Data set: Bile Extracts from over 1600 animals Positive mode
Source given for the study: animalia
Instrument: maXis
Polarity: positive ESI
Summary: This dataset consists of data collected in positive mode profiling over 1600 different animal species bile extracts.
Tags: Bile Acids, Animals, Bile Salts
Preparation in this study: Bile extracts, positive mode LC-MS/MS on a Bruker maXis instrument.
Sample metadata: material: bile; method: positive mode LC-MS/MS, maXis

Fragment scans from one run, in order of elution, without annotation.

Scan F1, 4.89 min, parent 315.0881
283.062 (3)
257.065 (26)
256.071 (17)
255.067 (100)
180.022 (4)

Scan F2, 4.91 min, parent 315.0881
283.060 (3)
257.064 (28)
256.071 (17)
255.068 (100)
180.020 (3)

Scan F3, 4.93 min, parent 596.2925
596.291 (100)
594.284 (2)
594.204 (1)
580.280 (1)
579.288 (5)
578.288 (11)
560.277 (2)
560.214 (1)
558.227 (1)
542.269 (1)
526.302 (1)
401.341 (1)
384.339 (1)
383.334 (1)
315.092 (1)
257.231 (1)
253.190 (1)
243.214 (1)
189.166 (1)
161.134 (1)
148.004 (1)
135.122 (1)

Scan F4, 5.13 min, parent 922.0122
922.021 (100)
603.318 (6)
602.281 (4)
561.261 (4)
560.274 (6)
495.151 (4)
493.290 (4)
490.336 (4)
489.285 (5)
487.309 (4)
472.322 (6)
471.290 (7)
462.239 (6)
457.191 (5)
413.282 (4)
393.173 (4)
337.256 (4)
313.194 (4)
299.131 (5)
204.057 (4)
157.048 (4)
135.003 (10)

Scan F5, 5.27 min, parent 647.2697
647.270 (22)
443.177 (9)
442.168 (4)
441.167 (12)
413.171 (7)
331.131 (4)
329.147 (6)
327.133 (10)
326.122 (4)
301.116 (12)
300.144 (19)
299.138 (100)
286.131 (6)
285.123 (5)
284.114 (5)
271.144 (5)
271.112 (4)
255.115 (11)
207.115 (4)
205.096 (8)
190.085 (9)
115.039 (5)

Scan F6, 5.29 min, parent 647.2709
647.269 (16)
444.181 (4)
443.181 (12)
441.167 (11)
397.172 (4)
331.126 (5)
329.146 (6)
327.133 (14)
326.128 (4)
301.117 (9)
300.141 (24)
299.138 (100)
287.140 (4)
286.128 (6)
285.123 (5)
283.108 (4)
273.122 (4)
271.108 (5)
255.111 (10)
205.099 (5)
190.082 (7)
162.087 (4)

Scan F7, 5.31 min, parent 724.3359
724.332 (8)
599.328 (6)
551.293 (6)
550.304 (12)
549.307 (34)
548.302 (87)
548.242 (20)
530.311 (6)
459.312 (6)
423.271 (7)
398.225 (6)
397.216 (13)
396.216 (79)
386.228 (6)
385.222 (15)
384.214 (70)
376.240 (6)
334.984 (7)
213.125 (6)
204.068 (9)
184.079 (6)
148.003 (100)

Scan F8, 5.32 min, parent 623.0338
623.031 (83)
559.019 (5)
558.016 (33)
541.007 (11)
540.005 (100)
478.982 (6)
477.986 (37)
475.991 (21)
457.988 (7)
455.988 (23)
415.972 (18)
413.977 (15)
393.968 (22)
373.962 (6)
353.949 (5)
351.961 (8)
331.951 (10)
290.935 (6)
289.942 (7)
287.948 (6)
269.936 (6)
125.989 (5)

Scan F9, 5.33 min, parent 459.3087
459.310 (100)
441.125 (7)
439.266 (6)
364.307 (6)
355.200 (5)
347.132 (5)
337.249 (14)
334.253 (5)
263.146 (6)
232.124 (5)
201.132 (10)
189.163 (9)
184.072 (11)
147.119 (8)
146.108 (5)
110.072 (5)
109.100 (5)
107.075 (6)

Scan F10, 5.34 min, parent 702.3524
623.293 (5)
606.343 (14)
605.343 (21)
584.366 (10)
583.358 (36)
583.237 (6)
526.305 (6)
374.233 (30)
374.174 (12)
373.160 (15)
304.150 (8)
285.031 (6)
232.058 (4)
217.036 (9)
217.015 (5)
199.020 (30)
184.072 (34)
181.010 (6)
166.088 (10)
165.092 (100)
142.937 (81)
126.017 (12)

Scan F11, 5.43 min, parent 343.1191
283.061 (4)
258.069 (2)
257.065 (25)
256.071 (16)
255.068 (100)
228.057 (2)
180.021 (3)

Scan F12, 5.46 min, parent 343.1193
283.062 (4)
258.071 (2)
257.066 (26)
256.072 (17)
255.067 (100)
228.057 (2)
180.022 (3)

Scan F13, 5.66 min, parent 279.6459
264.988 (4)
258.043 (6)
246.992 (4)
241.103 (6)
240.099 (54)
233.123 (3)
228.978 (7)
225.082 (3)
216.977 (15)
205.100 (3)
192.960 (4)
190.958 (9)
185.072 (7)
184.072 (100)
181.027 (21)
180.961 (3)
167.022 (6)
149.013 (7)
130.996 (4)
125.001 (19)
112.989 (3)
104.105 (9)

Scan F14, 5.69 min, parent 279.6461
257.101 (6)
244.028 (8)
241.107 (13)
240.101 (49)
228.979 (8)
216.974 (22)
216.955 (9)
190.964 (8)
185.078 (10)
184.073 (100)
184.030 (6)
181.028 (16)
181.000 (5)
167.016 (6)
163.014 (6)
149.011 (14)
135.122 (6)
124.998 (23)
124.968 (7)
112.993 (7)
105.066 (8)
104.108 (19)

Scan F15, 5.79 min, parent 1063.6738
1063.680 (15)
1061.658 (7)
568.334 (13)
567.327 (13)
566.320 (40)
546.343 (7)
545.341 (28)
544.339 (94)
543.322 (7)
542.322 (17)
521.340 (27)
520.339 (100)
519.325 (14)
518.322 (45)
507.248 (18)
502.325 (5)
496.337 (12)
483.249 (8)
459.246 (11)
185.073 (5)
184.073 (64)
104.106 (31)

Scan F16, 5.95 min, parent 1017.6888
1017.694 (5)
544.342 (3)
523.360 (8)
522.353 (34)
520.327 (3)
519.320 (5)
518.320 (10)
498.347 (2)
497.341 (16)
496.337 (52)
478.324 (3)
459.241 (3)
185.075 (5)
184.073 (100)
104.107 (10)

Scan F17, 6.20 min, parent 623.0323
623.029 (100)
558.014 (29)
541.007 (12)
540.006 (81)
477.991 (38)
476.993 (4)
475.991 (23)
457.976 (7)
456.991 (4)
455.985 (21)
416.963 (5)
415.966 (11)
414.965 (4)
413.974 (13)
395.965 (6)
393.965 (19)
353.958 (6)
351.959 (8)
349.969 (5)
331.953 (9)
289.941 (7)
184.069 (6)

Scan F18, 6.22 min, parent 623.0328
623.030 (82)
559.013 (8)
558.014 (34)
541.004 (18)
540.005 (100)
478.995 (6)
477.986 (42)
475.994 (25)
457.984 (9)
455.987 (23)
415.970 (13)
413.976 (15)
393.969 (19)
373.965 (5)
353.959 (6)
351.965 (8)
331.954 (13)
329.957 (5)
291.941 (6)
289.938 (6)
184.073 (10)
165.089 (5)

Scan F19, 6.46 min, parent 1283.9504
1283.968 (21)
808.568 (3)
783.576 (6)
782.558 (9)
762.612 (6)
761.590 (23)
760.586 (38)
760.486 (5)
760.438 (3)
547.361 (10)
546.350 (19)
538.379 (5)
526.361 (3)
525.373 (20)
524.372 (42)
522.359 (3)
487.280 (5)
198.082 (3)
185.061 (4)
184.073 (100)
146.981 (3)
104.108 (26)

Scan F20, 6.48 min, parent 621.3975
558.017 (27)
541.001 (10)
540.006 (92)
477.989 (32)
475.996 (21)
457.981 (8)
455.986 (18)
445.364 (11)
427.348 (8)
415.972 (11)
413.979 (15)
393.970 (18)
351.959 (9)
331.956 (11)
205.123 (9)
203.108 (8)
191.106 (7)
184.074 (100)
166.094 (6)
165.092 (79)
163.113 (7)
141.019 (13)

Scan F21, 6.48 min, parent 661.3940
661.391 (9)
546.355 (3)
527.368 (2)
487.374 (6)
487.274 (6)
486.365 (29)
485.359 (100)
485.261 (5)
199.019 (2)
184.072 (15)
146.981 (2)
104.107 (3)

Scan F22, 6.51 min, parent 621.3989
558.018 (34)
541.011 (11)
540.003 (100)
477.989 (38)
475.992 (27)
457.976 (8)
455.987 (25)
445.368 (12)
427.355 (9)
415.971 (13)
413.976 (13)
393.964 (20)
353.953 (9)
351.960 (10)
331.949 (15)
205.121 (12)
191.107 (10)
184.073 (47)
166.093 (9)
165.090 (89)
149.095 (8)
141.019 (13)

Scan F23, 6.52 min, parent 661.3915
661.400 (11)
601.270 (7)
574.400 (3)
546.357 (4)
527.380 (3)
488.281 (3)
487.347 (5)
487.262 (10)
486.363 (23)
485.358 (100)
485.262 (6)
478.310 (4)
477.314 (8)
467.347 (6)
354.126 (3)
212.102 (4)
199.024 (5)
184.073 (48)
157.007 (3)
124.994 (3)
104.109 (7)
100.119 (3)

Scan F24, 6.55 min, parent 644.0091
642.434 (5)
642.369 (5)
641.338 (6)
575.398 (7)
574.393 (14)
574.324 (8)
488.271 (7)
487.271 (12)
487.210 (5)
470.376 (8)
469.374 (14)
468.345 (6)
461.310 (7)
353.226 (6)
186.062 (5)
184.073 (100)
166.094 (6)
165.092 (7)
165.064 (5)
133.143 (7)
132.133 (5)
104.108 (7)

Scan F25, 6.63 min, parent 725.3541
647.400 (4)
646.405 (18)
646.333 (2)
645.399 (36)
542.480 (2)
471.374 (4)
470.365 (27)
469.364 (100)
467.353 (2)
199.020 (8)
185.082 (2)
184.073 (18)
184.046 (3)
181.012 (2)

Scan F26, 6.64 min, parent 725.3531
647.400 (3)
646.398 (11)
645.394 (35)
543.355 (2)
471.369 (5)
470.364 (31)
469.361 (100)
467.328 (3)
199.023 (7)
185.075 (3)
184.074 (28)
165.092 (3)
141.021 (2)

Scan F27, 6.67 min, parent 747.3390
747.332 (9)
668.398 (8)
667.376 (16)
665.344 (3)
605.550 (3)
603.524 (3)
573.307 (3)
572.302 (9)
571.301 (35)
571.226 (4)
507.341 (8)
468.357 (5)
341.299 (2)
185.078 (9)
184.072 (100)
184.019 (2)
126.944 (5)
125.004 (2)

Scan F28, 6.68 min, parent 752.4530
669.365 (5)
660.354 (6)
607.393 (11)
606.400 (18)
606.276 (6)
605.393 (40)
574.285 (5)
572.310 (9)
502.369 (7)
460.342 (5)
459.333 (6)
231.030 (5)
224.076 (5)
205.124 (5)
203.103 (8)
189.031 (23)
185.072 (9)
184.072 (100)
165.090 (19)
155.085 (6)
146.978 (8)
145.062 (11)

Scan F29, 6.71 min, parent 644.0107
586.328 (2)
585.311 (5)
471.376 (5)
471.341 (2)
470.369 (29)
469.365 (100)
469.277 (8)
467.316 (2)
462.327 (3)
461.316 (7)
451.342 (2)
199.021 (9)
184.074 (3)
165.095 (3)
146.983 (3)

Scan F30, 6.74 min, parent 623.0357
623.033 (35)
559.014 (3)
558.018 (14)
541.008 (5)
540.008 (42)
477.989 (19)
475.996 (10)
457.984 (3)
455.986 (8)
415.974 (6)
413.972 (8)
393.971 (11)
371.976 (3)
353.957 (3)
351.957 (4)
331.955 (6)
289.944 (4)
185.075 (6)
184.072 (100)
165.090 (5)
125.987 (3)
125.001 (3)

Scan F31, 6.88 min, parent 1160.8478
810.567 (3)
809.586 (14)
808.584 (35)
785.592 (3)
785.548 (2)
784.578 (7)
783.572 (46)
783.486 (8)
782.567 (100)
780.552 (4)
749.513 (10)
725.502 (4)
724.499 (13)
723.495 (18)
625.520 (3)
603.537 (2)
600.485 (4)
599.496 (8)
599.390 (2)
577.514 (2)
184.072 (9)
146.983 (15)

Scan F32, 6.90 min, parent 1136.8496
809.588 (4)
808.593 (9)
808.544 (6)
785.580 (5)
784.584 (14)
784.477 (4)
783.560 (47)
782.570 (100)
782.352 (4)
781.630 (3)
780.582 (4)
780.548 (4)
725.493 (4)
724.501 (15)
724.374 (3)
723.499 (22)
600.500 (5)
599.501 (12)
577.486 (3)
184.069 (11)
164.997 (3)
146.980 (21)

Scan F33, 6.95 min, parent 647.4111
647.412 (82)
630.409 (3)
629.410 (5)
473.382 (3)
472.379 (37)
471.378 (100)
471.232 (3)
470.387 (3)
469.346 (7)
469.304 (3)
468.353 (3)
453.364 (2)
364.107 (2)
363.107 (3)
217.031 (3)
205.134 (2)
199.019 (18)
185.066 (3)
184.072 (66)
181.002 (3)
165.100 (2)
125.001 (4)

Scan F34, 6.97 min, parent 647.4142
647.410 (46)
645.402 (4)
629.398 (3)
473.386 (7)
472.385 (34)
472.296 (2)
472.255 (2)
471.375 (100)
470.374 (4)
469.353 (11)
468.337 (2)
217.030 (4)
199.019 (17)
185.076 (3)
184.075 (99)
181.012 (3)
162.999 (2)
134.997 (2)
124.997 (2)
104.107 (2)

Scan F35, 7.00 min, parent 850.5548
848.503 (2)
791.444 (4)
784.583 (6)
783.575 (11)
782.574 (25)
724.486 (7)
723.486 (17)
665.456 (2)
601.511 (5)
600.491 (6)
600.445 (4)
599.497 (11)
579.526 (3)
578.514 (3)
577.519 (6)
577.411 (3)
251.042 (3)
212.106 (7)
185.078 (4)
184.073 (100)
164.993 (6)
146.983 (35)

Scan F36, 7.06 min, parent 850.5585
795.436 (4)
783.576 (21)
782.568 (39)
782.369 (4)
725.494 (5)
724.494 (12)
723.493 (29)
723.434 (6)
667.471 (4)
600.522 (8)
600.487 (11)
600.369 (4)
599.504 (13)
577.514 (15)
577.410 (4)
504.353 (4)
212.103 (5)
186.083 (6)
185.077 (14)
184.073 (100)
146.982 (42)
146.959 (7)

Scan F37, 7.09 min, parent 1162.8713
834.590 (7)
834.544 (8)
832.598 (16)
809.615 (7)
809.568 (7)
808.582 (17)
784.584 (16)
783.583 (49)
782.567 (100)
782.494 (21)
760.584 (10)
760.526 (6)
749.543 (6)
749.498 (8)
725.475 (6)
724.457 (6)
723.500 (23)
723.435 (7)
599.510 (10)
198.101 (6)
184.072 (61)
146.982 (19)

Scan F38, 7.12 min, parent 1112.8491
785.579 (2)
784.576 (12)
783.571 (51)
782.567 (100)
782.369 (2)
725.503 (3)
724.498 (12)
723.494 (30)
600.501 (7)
599.497 (12)
578.519 (2)
577.514 (4)
146.982 (14)

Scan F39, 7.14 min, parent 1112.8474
785.576 (2)
784.574 (13)
783.568 (53)
783.415 (2)
782.568 (100)
780.543 (2)
725.497 (4)
724.503 (12)
723.492 (28)
723.376 (2)
600.496 (5)
599.502 (14)
577.518 (4)
184.073 (3)
146.980 (11)

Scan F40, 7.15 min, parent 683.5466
627.347 (16)
560.277 (6)
503.402 (5)
503.333 (7)
400.354 (6)
355.275 (5)
355.187 (5)
354.266 (38)
354.226 (5)
353.264 (100)
353.151 (5)
249.132 (6)
221.114 (5)
213.102 (6)
184.076 (62)
161.058 (5)
155.091 (5)
139.118 (5)
100.116 (6)

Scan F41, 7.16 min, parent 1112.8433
785.582 (3)
784.575 (14)
783.571 (53)
783.428 (3)
783.377 (2)
782.566 (100)
782.409 (5)
782.354 (2)
780.552 (2)
725.508 (3)
725.470 (4)
724.501 (12)
723.488 (36)
723.388 (4)
601.512 (2)
600.509 (6)
599.498 (18)
578.508 (3)
577.519 (4)
184.074 (4)
164.989 (3)
146.982 (22)

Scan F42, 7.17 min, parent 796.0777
794.576 (7)
794.444 (3)
786.592 (4)
783.581 (11)
782.569 (17)
750.504 (3)
749.509 (6)
749.472 (6)
737.523 (4)
737.480 (6)
724.494 (4)
723.488 (9)
626.506 (3)
625.526 (8)
613.521 (3)
611.499 (4)
603.517 (4)
599.478 (4)
577.525 (4)
185.070 (5)
184.073 (100)
146.981 (21)

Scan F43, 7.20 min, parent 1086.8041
784.571 (13)
783.568 (43)
782.566 (100)
725.491 (3)
724.503 (11)
723.494 (32)
600.505 (5)
599.498 (18)
578.508 (2)
577.523 (5)
146.981 (17)

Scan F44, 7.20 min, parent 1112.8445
1109.789 (5)
810.599 (14)
809.594 (25)
808.583 (65)
808.391 (5)
784.565 (16)
783.573 (52)
782.570 (100)
750.516 (11)
749.514 (18)
725.503 (5)
724.488 (14)
724.430 (4)
723.496 (40)
626.506 (8)
625.511 (13)
603.528 (5)
600.489 (11)
599.503 (17)
577.516 (4)
184.070 (6)
146.981 (28)

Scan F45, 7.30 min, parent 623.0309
623.032 (97)
558.010 (36)
541.009 (16)
540.008 (100)
539.884 (7)
478.984 (8)
477.992 (44)
475.993 (24)
455.979 (14)
415.970 (17)
413.979 (17)
395.962 (7)
393.971 (26)
351.959 (10)
331.954 (15)
290.925 (8)
289.946 (7)
287.942 (9)
269.942 (7)
267.943 (6)
184.071 (7)
165.091 (10)

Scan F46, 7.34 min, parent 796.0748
794.569 (4)
794.533 (5)
786.599 (3)
784.584 (3)
783.570 (10)
782.566 (21)
782.467 (3)
750.515 (4)
749.514 (7)
749.442 (3)
737.523 (3)
735.497 (4)
724.489 (4)
723.497 (10)
626.520 (3)
625.517 (8)
613.513 (4)
611.494 (3)
599.499 (6)
185.074 (4)
184.073 (100)
146.979 (22)

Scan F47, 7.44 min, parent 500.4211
500.422 (100)
484.417 (4)
483.413 (18)
483.338 (2)
483.191 (2)
482.406 (63)
482.294 (4)
339.285 (2)
326.281 (2)
283.165 (2)
259.158 (2)
232.141 (2)
219.128 (2)
217.121 (17)
216.112 (45)
186.080 (2)
184.071 (5)
156.953 (2)
125.003 (2)
108.091 (2)

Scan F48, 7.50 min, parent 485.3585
485.357 (100)
483.249 (5)
352.901 (5)
228.235 (10)
184.078 (12)
184.019 (5)
113.087 (6)
105.070 (7)

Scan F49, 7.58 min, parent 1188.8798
810.594 (20)
809.587 (40)
809.544 (37)
808.581 (100)
808.512 (41)
786.602 (22)
784.571 (19)
783.565 (34)
783.523 (25)
782.563 (69)
782.513 (33)
750.480 (13)
749.508 (19)
749.436 (17)
724.490 (12)
723.499 (21)
723.469 (19)
625.512 (20)
599.506 (12)
198.086 (11)
184.072 (82)
146.984 (29)

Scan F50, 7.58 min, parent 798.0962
796.583 (10)
795.588 (3)
786.600 (3)
784.570 (2)
783.562 (6)
782.561 (13)
750.511 (3)
749.512 (7)
738.500 (2)
737.509 (4)
735.501 (3)
724.507 (2)
723.499 (6)
626.517 (3)
625.520 (3)
613.515 (2)
600.501 (3)
599.490 (3)
577.521 (2)
185.076 (5)
184.072 (100)
146.981 (15)

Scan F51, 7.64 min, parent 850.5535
784.572 (4)
783.574 (16)
782.570 (37)
782.443 (3)
732.514 (3)
725.504 (3)
724.500 (5)
724.444 (2)
723.496 (14)
723.331 (3)
669.458 (2)
601.514 (2)
600.519 (4)
599.507 (12)
578.513 (3)
577.525 (6)
577.474 (2)
504.342 (2)
206.062 (2)
185.075 (4)
184.073 (100)
146.983 (36)

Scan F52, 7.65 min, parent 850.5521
791.446 (2)
784.589 (7)
783.569 (14)
783.451 (3)
782.571 (33)
782.500 (7)
725.500 (2)
724.489 (5)
723.489 (22)
723.413 (4)
667.450 (3)
600.493 (4)
599.504 (18)
578.527 (3)
577.521 (9)
185.080 (12)
184.073 (100)
146.982 (33)

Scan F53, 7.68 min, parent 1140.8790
808.592 (2)
785.561 (2)
784.572 (13)
783.570 (47)
782.566 (100)
780.554 (3)
725.496 (3)
724.499 (11)
723.494 (24)
600.500 (5)
599.502 (9)
577.515 (3)
146.982 (7)

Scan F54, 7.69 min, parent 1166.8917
811.601 (6)
810.593 (23)
810.468 (3)
809.587 (50)
808.582 (100)
806.568 (2)
784.575 (2)
783.572 (4)
782.565 (9)
751.517 (4)
750.514 (11)
749.509 (24)
723.492 (3)
626.521 (5)
625.514 (10)
603.537 (3)
184.073 (10)
146.981 (10)

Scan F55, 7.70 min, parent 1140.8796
808.592 (3)
785.588 (2)
784.576 (12)
784.508 (2)
783.572 (46)
782.566 (100)
782.417 (4)
780.542 (3)
724.492 (10)
723.492 (28)
601.519 (2)
600.501 (6)
599.507 (13)
577.524 (3)
184.071 (4)
146.982 (19)

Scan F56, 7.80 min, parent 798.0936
796.584 (4)
786.615 (5)
783.570 (6)
782.566 (13)
750.527 (3)
749.507 (7)
737.497 (2)
723.490 (5)
625.507 (6)
599.499 (5)
185.076 (5)
184.073 (100)
146.982 (14)

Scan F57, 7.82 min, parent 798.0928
796.581 (4)
795.620 (2)
786.590 (5)
783.570 (6)
782.567 (13)
751.515 (2)
750.514 (3)
749.513 (7)
737.519 (2)
723.490 (5)
626.516 (2)
625.513 (4)
603.534 (2)
599.500 (3)
577.527 (2)
185.074 (5)
184.072 (100)
146.981 (17)

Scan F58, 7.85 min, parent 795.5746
795.574 (4)
787.594 (4)
786.609 (7)
783.564 (14)
782.567 (22)
751.520 (3)
750.514 (4)
749.499 (12)
737.491 (3)
736.516 (3)
724.487 (5)
723.479 (6)
627.521 (3)
626.521 (4)
625.519 (9)
613.533 (3)
600.506 (3)
599.496 (7)
185.076 (7)
184.073 (100)
146.980 (24)
146.950 (3)

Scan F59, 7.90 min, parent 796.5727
796.575 (6)
794.572 (4)
787.611 (3)
786.604 (5)
784.559 (2)
783.566 (6)
782.568 (15)
750.516 (3)
749.506 (8)
737.506 (3)
724.490 (2)
723.478 (5)
627.525 (2)
626.526 (2)
626.504 (2)
625.519 (5)
603.538 (3)
600.498 (3)
599.498 (4)
185.079 (6)
184.073 (100)
146.981 (19)

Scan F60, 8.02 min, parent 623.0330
623.037 (91)
558.020 (25)
557.917 (6)
541.016 (10)
540.986 (7)
540.000 (100)
478.990 (8)
477.989 (37)
475.991 (22)
457.987 (6)
455.989 (18)
416.946 (6)
415.969 (19)
413.980 (10)
395.960 (7)
393.970 (16)
351.969 (6)
333.942 (9)
331.953 (10)
329.243 (6)
289.950 (6)
269.939 (7)
